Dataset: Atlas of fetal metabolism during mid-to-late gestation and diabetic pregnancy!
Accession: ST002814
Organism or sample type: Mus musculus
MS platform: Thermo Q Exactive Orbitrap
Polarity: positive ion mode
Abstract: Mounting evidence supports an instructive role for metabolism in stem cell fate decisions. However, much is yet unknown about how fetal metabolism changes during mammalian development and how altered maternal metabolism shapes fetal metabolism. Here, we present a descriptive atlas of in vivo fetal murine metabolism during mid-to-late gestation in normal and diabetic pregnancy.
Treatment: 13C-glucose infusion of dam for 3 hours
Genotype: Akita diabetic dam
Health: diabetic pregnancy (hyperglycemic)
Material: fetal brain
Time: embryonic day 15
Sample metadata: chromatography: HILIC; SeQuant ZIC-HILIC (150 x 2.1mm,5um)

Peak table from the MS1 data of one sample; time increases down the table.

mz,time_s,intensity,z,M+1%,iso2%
690.7319,1121,1.4e4,-,-,-
144.9209,1121,1.1e4,-,-,-
404.7763,1121,1.1e4,-,-,-
466.7766,1121,1.1e4,-,-,-
324.8288,1121,7.9e3,-,-,-
122.9453,1125,1.6e5,-,-,-
344.8385,1125,8.1e4,-,-,-
606.7505,1125,5.0e4,-,-,-
382.7944,1125,4.8e4,-,-,-
160.9224,1125,3.5e4,-,-,-
406.8388,1125,2.4e4,-,-,-
384.7921,1125,1.5e4,-,-,-
94.9249,1125,1.5e4,-,-,-
806.6623,1125,1.4e4,-,-,-
828.6431,1125,1.2e4,-,-,-
928.5990,1125,1.1e4,-,-,-
726.6803,1125,1.0e4,-,-,-
682.6613,1125,1.0e4,-,-,-
282.8385,1128,1.7e5,-,-,-
79.9901,1128,9.9e4,-,-,-
444.7945,1128,5.8e4,-,-,-
80.9541,1128,4.5e4,-,-,-
176.8653,1128,4.3e4,-,-,-
284.8366,1128,3.8e4,-,-,-
644.7062,1128,3.6e4,-,-,-
506.7947,1128,2.7e4,-,-,-
544.7507,1128,2.6e4,-,-,-
744.6621,1128,2.6e4,1,33,55
160.8482,1128,2.3e4,-,-,-
160.8938,1128,2.2e4,-,-,-
608.7487,1128,2.1e4,-,-,-
212.1781,1128,2.0e4,-,-,-
164.8971,1128,1.8e4,-,-,-
844.6184,1128,1.7e4,-,-,-
176.8628,1128,1.5e4,-,-,-
240.8856,1128,1.5e4,-,-,-
446.7923,1128,1.4e4,-,-,-
112.9312,1128,1.3e4,-,-,-
653.6909,1128,1.1e4,-,-,-
340.8029,1128,1.1e4,-,-,-
664.6778,1128,9.5e3,-,-,-
252.0547,1128,8.9e3,-,-,-
284.8751,1128,8.7e3,-,-,-
753.6474,1128,8.5e3,-,-,-
144.8817,1128,8.2e3,-,-,-
866.5961,1128,8.0e3,-,-,-
322.8567,1132,2.0e5,1,4,21
218.8652,1132,1.2e5,-,-,-
180.8709,1132,1.1e5,-,-,-
460.7683,1132,1.1e5,-,-,-
243.9797,1132,1.0e5,-,-,-
422.8126,1132,8.6e4,-,-,-
277.0937,1132,8.3e4,1,13,12
198.9222,1132,7.3e4,-,-,-
176.8511,1132,6.5e4,-,-,-
522.7687,1132,6.2e4,-,-,-
660.6801,1132,6.2e4,1,17,55
94.9406,1132,4.9e4,-,-,-
176.8137,1132,4.3e4,-,-,-
354.7784,1132,4.2e4,-,-,-
94.9205,1132,4.2e4,-,-,-
94.9049,1132,4.1e4,-,-,-
338.8047,1132,4.0e4,-,-,-
370.7525,1132,3.3e4,-,-,-
524.7667,1132,2.8e4,-,-,-
176.8813,1132,2.8e4,-,-,-
576.6981,1132,2.7e4,-,-,-
89.0688,1132,2.6e4,-,-,-
421.1716,1132,2.5e4,-,-,-
822.6361,1132,2.3e4,-,-,-
222.9011,1132,2.3e4,-,-,-
860.5930,1132,2.0e4,-,-,-
706.7058,1132,2.0e4,-,-,-
176.8851,1132,1.8e4,-,-,-
198.8978,1132,1.8e4,-,-,-
356.7763,1132,1.8e4,-,-,-
578.6959,1132,1.7e4,-,-,-
245.9781,1132,1.7e4,-,-,-
646.7045,1132,1.5e4,-,-,-
598.6794,1132,1.4e4,-,-,-
944.5753,1132,1.3e4,-,-,-
792.6354,1132,1.3e4,-,-,-
482.7511,1132,1.3e4,-,-,-
734.6686,1132,1.2e4,-,-,-
302.8084,1132,1.2e4,-,-,-
683.6919,1132,1.1e4,-,-,-
436.7234,1132,1.1e4,-,-,-
174.8954,1132,1.1e4,-,-,-
652.6911,1132,1.1e4,-,-,-
176.9080,1132,1.0e4,-,-,-
960.5465,1132,1.0e4,-,-,-
842.6108,1132,1.0e4,-,-,-
199.8926,1132,1.0e4,-,-,-
138.8758,1132,9.5e3,-,-,-
94.9174,1132,9.4e3,-,-,-
784.6144,1132,9.4e3,-,-,-
708.7035,1132,9.3e3,-,-,-
684.6912,1132,9.2e3,-,-,-
669.6655,1132,8.8e3,-,-,-
351.1301,1132,8.8e3,-,-,-
